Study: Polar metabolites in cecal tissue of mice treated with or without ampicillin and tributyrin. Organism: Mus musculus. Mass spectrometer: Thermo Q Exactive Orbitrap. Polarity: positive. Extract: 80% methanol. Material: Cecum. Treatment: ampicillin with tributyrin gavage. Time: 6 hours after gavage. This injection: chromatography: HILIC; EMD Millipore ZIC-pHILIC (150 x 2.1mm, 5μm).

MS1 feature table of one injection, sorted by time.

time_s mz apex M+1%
863 277.199 8.3e4 -
863 300.192 5.3e4 -
863 72.044 5.2e4 -
864 508.105 8.2e4 13
865 148.004 3.2e5 -
865 169.058 2.6e5 -
865 185.032 1.6e5 -
865 79.043 1.3e5 -
865 201.054 9.3e4 -
865 169.986 9.2e4 -
865 247.129 7.2e4 -
865 168.096 6.7e4 -
865 341.157 6.2e4 -
867 144.982 4.1e5 -
867 248.113 3.4e5 -
867 162.076 3.2e5 -
867 272.172 2.3e5 -
867 175.108 1.2e5 -
867 292.120 1.0e5 -
867 246.079 1.0e5 -
867 158.081 9.5e4 -
867 198.076 9.3e4 -
867 84.056 9.3e4 -
867 284.080 8.2e4 -
867 118.079 6.8e4 -
867 175.071 6.6e4 -
867 109.101 6.3e4 -
867 258.075 5.9e4 -
867 218.102 5.7e4 -
867 157.061 5.6e4 -
867 111.075 5.5e4 -
867 87.092 5.4e4 -
869 116.034 4.0e5 -
869 171.017 3.0e5 -
869 103.086 2.4e5 -
869 136.590 1.8e5 -
869 117.066 1.4e5 -
869 231.098 1.1e5 -
869 151.035 1.0e5 -
869 276.167 9.0e4 -
869 175.144 7.2e4 -
869 64.016 6.7e4 -
869 132.066 6.7e4 -
869 185.960 5.4e4 -
871 244.166 2.0e5 -
871 134.058 1.4e5 -
871 74.023 1.4e5 -
871 177.025 7.6e4 -
871 364.121 5.7e4 -
871 477.212 1.3e5 -
873 246.156 2.8e5 -
873 233.113 2.5e5 -
873 250.051 2.2e5 -
873 365.105 1.5e5 -
873 203.103 9.6e4 -
873 226.180 7.2e4 -
873 189.098 6.5e4 -
873 142.123 5.3e4 -
873 490.159 1.2e5 22
873 475.178 6.4e4 16
875 88.039 4.8e5 -
875 227.114 4.7e5 8
875 234.077 1.5e5 -
875 58.065 1.4e5 -
875 245.113 1.4e5 -
875 163.071 1.1e5 -
875 89.079 1.1e5 -
875 381.079 1.0e5 -
875 89.071 9.7e4 -
875 214.099 9.6e4 -
875 338.342 8.4e4 -
875 240.098 6.2e4 -
875 288.119 6.1e4 -
875 305.134 6.0e4 -
875 323.181 5.9e4 -
875 89.060 5.3e4 -
877 70.065 1.9e5 -
877 150.076 1.8e5 -
877 330.095 1.4e5 -
877 291.097 1.1e5 -
877 204.134 1.1e5 -
877 100.039 8.3e4 -
877 171.149 7.8e4 -
877 87.063 5.9e4 -
877 109.076 5.5e4 -
877 97.028 5.4e4 -
877 686.098 2.6e5 24
877 688.114 9.4e4 -
879 238.045 3.6e5 -
879 116.082 1.3e5 -
879 318.129 1.2e5 -
879 200.068 9.0e4 -
879 457.169 1.9e5 22
879 702.072 9.2e4 30
879 453.101 8.5e4 -
879 564.051 5.4e4 19
880 254.019 2.1e5 -
880 115.086 1.2e5 -
880 198.089 1.0e5 -
880 417.187 8.1e4 -
880 428.036 5.5e4 -
881 689.117 1.4e5 -
881 768.090 1.2e5 31
881 692.129 1.1e5 26
881 649.107 5.2e4 -
881 760.585 5.0e4 42
882 261.144 5.0e5 11
882 320.037 2.2e5 -
882 288.228 1.5e5 -
882 345.560 1.4e5 -
882 246.145 1.2e5 -
882 230.096 1.1e5 -
882 260.053 1.0e5 -
882 280.139 1.0e5 -
882 255.134 8.3e4 -
882 206.102 7.9e4 -
882 391.159 7.8e4 -
882 151.626 7.5e4 -
882 213.094 7.4e4 -
882 98.984 6.1e4 -
882 143.154 5.0e4 -
883 690.113 5.0e5 24
883 444.083 2.7e5 33
883 524.058 2.3e5 18
883 439.105 2.1e5 14
883 668.109 1.4e5 58
883 646.175 8.4e4 14
884 110.057 7.0e5 -
884 277.103 6.9e5 12
884 72.984 3.4e5 -
884 259.093 2.8e5 -
884 431.119 2.6e5 -
884 164.092 2.2e5 -
884 114.055 2.0e5 -
884 427.151 1.9e5 -
884 214.059 1.8e5 -
884 241.063 1.7e5 -
884 173.021 1.5e5 -
884 371.229 1.3e5 -
884 97.028 1.3e5 -
884 145.119 1.2e5 -
884 255.108 1.0e5 -
884 218.150 9.4e4 -
884 126.055 8.5e4 -
884 127.086 8.0e4 -
884 122.081 7.9e4 -
884 323.145 7.3e4 -
884 172.097 7.3e4 -
884 63.048 7.3e4 -
884 107.047 7.1e4 -
884 160.097 6.7e4 -
884 319.040 6.2e4 -
884 510.087 7.2e4 37
884 443.585 5.7e4 -
884 492.192 5.5e4 -
886 116.070 6.2e5 -
886 130.097 2.9e5 -
886 133.097 2.8e5 -
886 434.187 1.9e5 -
886 158.092 1.3e5 -
886 111.055 1.2e5 -
886 160.074 9.2e4 -
886 253.112 8.7e4 -
886 84.081 7.6e4 -
886 200.103 7.0e4 -
886 230.125 5.0e4 -
886 563.126 3.0e5 16
886 632.216 1.6e5 21
886 571.112 1.2e5 -
886 640.202 1.1e5 29
886 778.182 9.2e4 28
886 452.044 8.8e4 -
886 728.219 5.2e4 29
888 177.100 5.9e5 -
888 70.065 5.3e5 -
888 115.086 2.8e5 -
888 374.067 1.1e5 -
888 194.058 9.9e4 -
888 417.160 9.5e4 -
888 140.037 9.3e4 -
888 387.191 9.2e4 -
888 426.047 8.2e4 -
888 141.066 8.0e4 -
888 154.086 5.8e4 -
888 370.052 5.3e4 -
888 124.052 5.1e4 -
888 473.120 4.1e5 15
888 695.133 2.4e5 28
888 720.232 1.1e5 26
888 592.257 8.7e4 28
888 585.108 7.9e4 18
888 460.183 7.3e4 -
888 448.166 7.1e4 -
888 541.147 5.9e4 -
890 198.085 1.6e5 -
890 351.199 5.4e4 -
890 455.116 6.4e5 17
890 537.223 7.3e4 23
890 520.223 5.8e4 -
892 269.114 1.2e5 -
